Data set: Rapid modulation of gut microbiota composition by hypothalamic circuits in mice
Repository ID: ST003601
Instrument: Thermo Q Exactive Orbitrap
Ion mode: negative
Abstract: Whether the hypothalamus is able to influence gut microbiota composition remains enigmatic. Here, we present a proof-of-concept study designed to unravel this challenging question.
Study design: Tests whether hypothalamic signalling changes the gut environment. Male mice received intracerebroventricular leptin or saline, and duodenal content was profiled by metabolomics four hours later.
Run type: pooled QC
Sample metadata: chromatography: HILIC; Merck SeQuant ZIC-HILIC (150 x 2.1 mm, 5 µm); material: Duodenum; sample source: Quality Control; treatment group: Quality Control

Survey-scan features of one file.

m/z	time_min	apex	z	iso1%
115.9220	3.74	6.0e4	-	-
280.0782	3.74	5.7e4	-	-
367.0935	3.74	5.2e4	-	-
112.9832	3.74	5.2e4	-	-
187.0429	3.74	5.0e4	-	-
334.0317	3.74	4.3e4	-	-
152.0321	3.74	4.0e4	-	-
165.9070	3.74	2.3e4	-	-
498.3049	3.80	5.6e5	-	-
498.3275	3.80	2.7e5	1	24
258.9914	3.80	1.8e5	-	-
304.0973	3.80	1.6e5	-	-
397.0967	3.80	8.0e4	-	-
340.0742	3.80	7.1e4	-	-
306.1017	3.80	5.1e4	-	-
335.1353	3.80	3.9e4	-	-
124.8263	3.80	3.1e4	-	-
313.2385	3.80	3.0e4	-	-
94.0121	3.80	3.0e4	-	-
194.0831	3.80	2.8e4	-	-
231.0449	3.80	2.7e4	-	-
98.9077	3.80	2.7e4	-	-
142.0521	3.85	1.7e5	-	-
124.5755	3.85	1.2e5	-	-
194.9977	3.85	8.6e4	-	-
283.0823	3.85	4.9e4	-	-
173.0829	3.85	3.4e4	-	-
277.5075	3.85	3.0e4	-	-
180.9245	3.85	2.9e4	-	-
123.9356	3.85	2.7e4	-	-
156.0676	3.85	2.2e4	-	-
334.0966	3.85	2.1e4	-	-
467.3020	3.91	2.9e4	-	-
91.9907	3.96	1.2e5	-	-
149.9891	3.96	4.2e4	-	-
164.0727	3.96	2.0e4	-	-
484.2736	4.01	1.5e5	-	-
512.2290	4.01	1.3e5	-	-
329.0306	4.01	7.4e4	-	-
394.1541	4.01	6.5e4	-	-
647.3439	4.01	4.7e4	-	-
690.3196	4.01	3.3e4	-	-
141.0319	4.01	2.7e4	-	-
349.1507	4.07	7.1e4	-	-
249.0553	4.07	7.0e4	-	-
543.2776	4.07	5.7e4	-	-
226.0032	4.07	4.3e4	-	-
158.0580	4.07	2.3e4	-	-
212.0029	4.18	4.4e5	-	-
515.2671	4.18	4.1e5	1	32
176.0573	4.18	2.8e5	-	-
507.2229	4.18	1.1e5	-	-
204.0886	4.18	8.1e4	-	-
389.1457	4.18	6.6e4	-	-
163.9094	4.18	6.5e4	-	-
199.8057	4.18	4.9e4	-	-
328.1515	4.18	4.5e4	-	-
769.5030	4.18	3.5e4	-	-
158.8478	4.18	3.4e4	-	-
179.0574	4.18	2.5e4	-	-
183.8993	4.18	1.8e4	-	-
182.9814	4.23	4.2e5	-	-
373.1731	4.23	2.4e5	-	-
199.0384	4.23	1.7e5	-	-
245.1144	4.23	1.0e5	-	-
409.1492	4.23	9.9e4	-	-
209.0671	4.23	9.2e4	-	-
197.8086	4.23	8.9e4	-	-
229.0486	4.23	8.1e4	-	-
346.1624	4.23	7.5e4	-	-
201.0355	4.23	5.1e4	-	-
255.8222	4.23	4.3e4	-	-
257.8194	4.23	3.6e4	-	-
122.0261	4.23	3.4e4	-	-
152.9970	4.23	2.9e4	-	-
162.0241	4.23	2.2e4	-	-
221.9032	4.23	2.1e4	-	-
494.2578	4.28	3.8e5	1	31
173.0576	4.28	2.6e5	-	-
494.3116	4.28	1.7e5	1	25
436.1688	4.28	9.2e4	-	-
556.3318	4.28	8.7e4	1	37
209.0342	4.28	6.7e4	-	-
236.0527	4.28	6.1e4	-	-
133.0519	4.28	5.6e4	-	-
106.0058	4.28	5.0e4	-	-
179.0359	4.28	4.9e4	-	-
771.5204	4.28	4.3e4	-	-
205.0722	4.28	4.1e4	-	-
160.8981	4.28	3.5e4	-	-
169.0153	4.28	3.4e4	-	-
142.9250	4.28	3.1e4	-	-
178.0269	4.28	3.1e4	-	-
136.9755	4.28	2.4e4	-	-
185.0572	4.28	2.2e4	-	-
280.0785	4.34	4.3e5	-	-
253.0598	4.34	3.2e5	-	-
208.0290	4.34	1.8e5	-	-
773.5365	4.34	1.7e5	1	50
191.0571	4.34	1.5e5	-	-
261.1090	4.34	1.1e5	-	-
528.2627	4.34	1.0e5	-	-
356.1211	4.34	1.0e5	-	-
255.0569	4.34	9.0e4	-	-
322.0894	4.34	8.3e4	-	-
510.2528	4.34	8.2e4	-	-
186.0781	4.34	7.9e4	-	-
765.3885	4.34	5.8e4	-	-
229.0131	4.34	5.3e4	-	-
286.0414	4.34	5.0e4	-	-
115.0162	4.34	4.5e4	-	-
129.9375	4.34	4.2e4	-	-
416.1929	4.34	4.1e4	-	-
124.9852	4.34	4.0e4	-	-
232.9319	4.34	3.8e4	-	-
107.9951	4.34	3.4e4	-	-
175.0619	4.34	2.6e4	-	-
723.4985	4.34	2.5e4	-	-
747.5189	4.39	5.7e5	1	45
329.1025	4.39	2.5e5	1	23
745.5037	4.39	2.3e5	1	52
71.0139	4.39	1.3e5	-	-
251.0595	4.39	1.2e5	-	-
156.0063	4.39	1.1e5	-	-
439.1609	4.39	1.0e5	-	-
167.0359	4.39	7.6e4	-	-
521.2381	4.39	7.6e4	-	-
775.5506	4.39	7.6e4	1	54
324.0964	4.39	6.6e4	-	-
63.9925	4.39	5.6e4	-	-
137.0004	4.39	5.3e4	-	-
156.9645	4.39	4.9e4	-	-
377.1455	4.39	4.5e4	-	-
392.0985	4.39	4.3e4	-	-
85.0299	4.39	4.0e4	-	-
182.9704	4.39	3.5e4	-	-
112.0166	4.39	3.3e4	-	-
761.5364	4.39	2.8e4	-	-
183.0095	4.39	2.7e4	-	-
554.3162	4.45	4.4e5	1	35
218.0674	4.45	4.1e5	-	-
66.0097	4.45	4.0e5	-	-
200.0322	4.45	1.3e5	-	-
376.1185	4.45	4.8e4	-	-
154.0270	4.45	4.7e4	-	-
187.9424	4.45	4.7e4	-	-
281.9910	4.45	4.6e4	-	-
833.5176	4.45	2.3e4	-	-
84.0096	4.50	1.0e5	-	-
422.1530	4.50	7.5e4	-	-
112.9912	4.50	6.8e4	-	-
402.1278	4.50	5.4e4	-	-
371.1937	4.50	4.0e4	-	-
140.0003	4.50	3.5e4	-	-
133.9965	4.50	2.8e4	-	-
90.9911	4.50	2.4e4	-	-
198.0275	4.56	4.7e5	-	-
229.0064	4.56	2.2e5	-	-
288.1200	4.56	1.9e5	-	-
337.0387	4.56	1.4e5	-	-
255.0097	4.56	1.2e5	-	-
220.9630	4.56	1.1e5	-	-
310.9319	4.56	1.0e5	-	-
351.1159	4.56	9.1e4	-	-
511.2545	4.56	8.5e4	-	-
359.1576	4.56	8.1e4	-	-
262.9743	4.56	6.3e4	-	-
282.0664	4.56	5.9e4	-	-
312.9290	4.56	5.8e4	-	-
268.0047	4.56	5.8e4	-	-
92.0258	4.56	5.7e4	-	-
96.9610	4.56	4.9e4	-	-
218.9928	4.56	4.6e4	-	-
205.0359	4.56	3.9e4	-	-
228.9002	4.56	3.7e4	-	-
91.0176	4.56	3.4e4	-	-
286.9999	4.56	2.6e4	-	-
313.2384	4.56	2.5e4	-	-
71.0139	4.61	1.8e5	-	-
156.0313	4.61	1.7e5	-	-
203.0195	4.61	1.6e5	-	-
241.0470	4.61	1.1e5	-	-
237.0255	4.61	1.1e5	-	-
401.1459	4.61	9.7e4	-	-
229.0098	4.61	9.6e4	-	-
135.0740	4.61	8.6e4	-	-
311.1685	4.61	7.7e4	-	-
192.9906	4.61	7.3e4	-	-
305.0126	4.61	6.9e4	-	-
237.0369	4.61	5.2e4	-	-
91.0147	4.61	5.0e4	-	-
330.0241	4.61	4.9e4	-	-
499.2729	4.61	4.8e4	-	-
170.0550	4.61	4.5e4	-	-
304.0423	4.61	4.3e4	-	-
188.0107	4.61	3.9e4	-	-
270.1453	4.61	2.8e4	-	-
533.1653	4.66	1.7e5	1	25
263.0383	4.66	1.1e5	-	-
186.0419	4.66	7.1e4	-	-
325.1844	4.66	6.5e4	-	-
290.0813	4.66	6.2e4	-	-
350.1280	4.66	6.0e4	-	-
243.9923	4.66	5.5e4	-	-
278.9856	4.66	4.4e4	-	-
200.9557	4.66	3.8e4	-	-
128.9303	4.66	2.9e4	-	-
509.2396	4.66	2.8e4	-	-
127.0049	4.66	2.6e4	-	-
131.0361	4.72	3.1e5	-	-
570.3106	4.72	2.5e5	1	32
239.0774	4.72	1.2e5	-	-
329.0809	4.72	1.1e5	-	-
132.0315	4.72	1.0e5	-	-
113.0257	4.72	9.5e4	-	-
276.9889	4.72	7.9e4	-	-
170.0248	4.72	6.0e4	-	-
240.0646	4.72	5.6e4	-	-
101.0254	4.72	5.5e4	-	-
154.9999	4.72	5.2e4	-	-
129.9769	4.72	4.3e4	-	-
232.9317	4.72	3.8e4	-	-
243.0092	4.72	3.7e4	-	-
129.0318	4.72	2.7e4	-	-
308.0733	4.77	2.2e5	-	-
291.0832	4.77	2.0e5	-	-
347.1351	4.77	1.4e5	-	-
161.0465	4.77	1.3e5	-	-
163.0623	4.77	1.2e5	-	-
195.8115	4.77	1.1e5	-	-
197.8086	4.77	1.0e5	-	-
255.0188	4.77	1.0e5	-	-
265.0824	4.77	7.7e4	-	-
208.9861	4.77	7.0e4	-	-
245.0780	4.77	7.0e4	-	-
145.0631	4.77	5.5e4	-	-
92.9287	4.77	4.7e4	-	-
738.5088	4.77	4.4e4	-	-
146.9671	4.77	4.3e4	-	-
127.0526	4.77	3.5e4	-	-
204.0885	4.77	3.5e4	-	-
135.8959	4.77	3.2e4	-	-
572.2432	4.77	3.1e4	-	-
164.9950	4.77	3.0e4	-	-
297.1530	4.77	2.8e4	-	-
250.0680	4.83	5.4e5	1	8
281.0544	4.83	4.1e5	-	-
223.0497	4.83	2.7e5	-	-
157.0283	4.83	1.8e5	-	-
283.0516	4.83	1.3e5	-	-
225.0464	4.83	8.6e4	-	-
236.0604	4.83	6.5e4	-	-
119.9483	4.83	6.0e4	-	-
199.8056	4.83	5.9e4	-	-
286.0412	4.83	5.8e4	-	-
128.9609	4.83	5.4e4	-	-
702.3652	4.83	4.6e4	-	-
247.0397	4.83	3.5e4	-	-
102.9579	4.83	3.4e4	-	-
133.0155	4.88	5.0e5	1	6
211.0288	4.88	3.0e5	-	-
175.0258	4.88	2.5e5	-	-
99.0096	4.88	1.6e5	-	-
189.8587	4.88	1.2e5	-	-
189.0415	4.88	1.1e5	-	-
236.0053	4.88	1.0e5	-	-
211.0020	4.88	1.0e5	-	-
259.0223	4.88	9.4e4	-	-
530.2783	4.88	8.2e4	-	-
225.0077	4.88	8.1e4	-	-
189.0048	4.88	8.0e4	-	-
188.0232	4.88	7.8e4	-	-
332.1465	4.88	7.7e4	-	-
80.9656	4.88	7.2e4	-	-
137.0005	4.88	5.6e4	-	-
164.0477	4.88	5.6e4	-	-
392.1386	4.88	5.3e4	-	-
368.1231	4.88	5.2e4	-	-
221.9035	4.88	4.9e4	-	-
122.9771	4.88	4.7e4	-	-
212.9997	4.88	4.6e4	-	-
128.0115	4.88	4.3e4	-	-
218.0860	4.88	3.7e4	-	-
171.0672	4.88	3.4e4	-	-
156.0676	4.88	3.2e4	-	-
417.1980	4.88	2.8e4	-	-
467.3028	4.88	2.5e4	-	-
141.0320	4.88	2.5e4	-	-
134.8663	4.93	5.7e5	-	-
404.1928	4.93	5.3e5	-	-
411.1079	4.93	3.3e5	-	-
164.8371	4.93	2.2e5	-	-
440.1692	4.93	2.2e5	-	-
245.1142	4.93	1.9e5	-	-
187.8616	4.93	1.9e5	-	-
207.0516	4.93	1.9e5	-	-
413.1047	4.93	1.1e5	-	-
375.1312	4.93	1.0e5	-	-
438.1265	4.93	9.3e4	-	-
142.9997	4.93	9.3e4	-	-
467.1883	4.93	9.2e4	-	-
257.8193	4.93	8.3e4	-	-
163.9094	4.93	8.1e4	-	-
191.0203	4.93	8.0e4	-	-
255.8219	4.93	7.5e4	-	-
248.9220	4.93	6.8e4	-	-
256.0195	4.93	6.0e4	-	-
155.8753	4.93	5.5e4	-	-
201.0540	4.93	5.3e4	-	-
339.2001	4.93	4.9e4	-	-
265.1476	4.93	4.9e4	-	-
165.9071	4.93	4.9e4	-	-
123.9723	4.93	4.8e4	-	-
116.9299	4.93	4.7e4	-	-
238.0207	4.93	4.6e4	-	-
90.9888	4.93	3.8e4	-	-
196.9766	4.93	3.5e4	-	-
62.9853	4.93	2.9e4	-	-
154.0156	4.93	2.6e4	-	-
421.1363	4.99	4.5e5	1	19
291.0985	4.99	4.2e5	1	16
136.8643	4.99	3.2e5	-	-
327.0755	4.99	1.1e5	-	-
255.0884	4.99	8.3e4	-	-
159.0312	4.99	7.7e4	-	-
183.0554	4.99	6.9e4	-	-
330.1308	4.99	4.8e4	-	-
318.9631	4.99	4.8e4	-	-
162.0319	4.99	4.6e4	-	-
241.0388	4.99	3.2e4	-	-
577.1601	4.99	2.9e4	-	-
111.0101	5.04	2.5e5	-	-
85.0300	5.04	2.3e5	-	-
183.0052	5.04	1.2e5	-	-
61.9862	5.04	1.1e5	-	-
756.3412	5.04	1.0e5	1	31
333.0942	5.04	1.0e5	-	-
539.1807	5.04	7.3e4	-	-
110.0260	5.04	6.0e4	-	-
90.9861	5.04	2.1e4	-	-
182.9979	5.10	3.1e5	-	-
187.0037	5.10	2.9e5	-	-
357.0554	5.10	2.3e5	-	-
189.0004	5.10	9.7e4	-	-
371.0058	5.10	9.5e4	-	-
362.1026	5.10	8.1e4	-	-
265.0188	5.10	8.0e4	-	-
664.3022	5.10	6.8e4	-	-
200.0570	5.10	5.9e4	-	-
178.0268	5.10	3.7e4	-	-
134.0373	5.10	3.4e4	-	-
453.2849	5.10	2.3e4	-	-
152.0243	5.15	5.1e5	-	-
91.9903	5.15	8.3e4	-	-
108.0213	5.15	5.4e4	-	-
158.9921	5.15	3.2e4	-	-
123.9357	5.15	3.0e4	-	-
182.9734	5.21	7.3e4	-	-
239.9974	5.21	5.6e4	-	-
158.0469	5.21	5.2e4	-	-
155.0474	5.26	4.3e4	-	-
228.9022	5.32	3.8e4	-	-
122.0261	5.32	3.0e4	-	-
179.0575	5.32	2.7e4	-	-
182.9828	5.37	3.9e5	-	-
168.9822	5.37	2.2e5	-	-
163.0623	5.37	9.4e4	-	-
183.0573	5.37	5.9e4	-	-
145.0153	5.43	1.6e5	-	-
513.9780	5.43	4.1e4	-	-
229.0881	5.43	3.3e4	-	-
173.0479	5.43	2.9e4	-	-
94.0166	5.43	2.8e4	-	-
706.3135	5.48	9.2e4	1	32
514.2220	5.48	7.4e4	-	-
444.3334	5.48	3.8e4	-	-
128.5744	5.53	3.2e5	-	-
183.0052	5.53	8.6e4	-	-
128.8252	5.53	8.1e4	-	-
271.1279	5.53	5.9e4	-	-
185.0573	5.53	4.7e4	-	-
514.6028	5.53	4.6e4	-	-
71.7951	5.53	3.4e4	-	-
514.3164	5.59	4.5e5	1	44
514.3361	5.59	2.1e5	-	-
91.9908	5.59	1.3e5	-	-
337.0394	5.59	2.6e4	-	-
79.9545	5.59	2.2e4	-	-
357.0799	5.64	3.6e5	-	-
79.9557	5.64	2.9e4	-	-
152.9874	5.70	3.5e5	-	-
80.9656	5.70	2.5e5	-	-
245.0777	5.70	5.6e4	-	-
217.0835	5.70	5.5e4	-	-
136.0358	5.70	2.4e4	-	-
124.0165	5.75	9.1e4	-	-
166.0156	5.75	8.6e4	-	-
188.0361	5.75	7.0e4	-	-
473.1448	5.81	4.4e5	1	27
408.0906	5.81	3.5e5	1	20
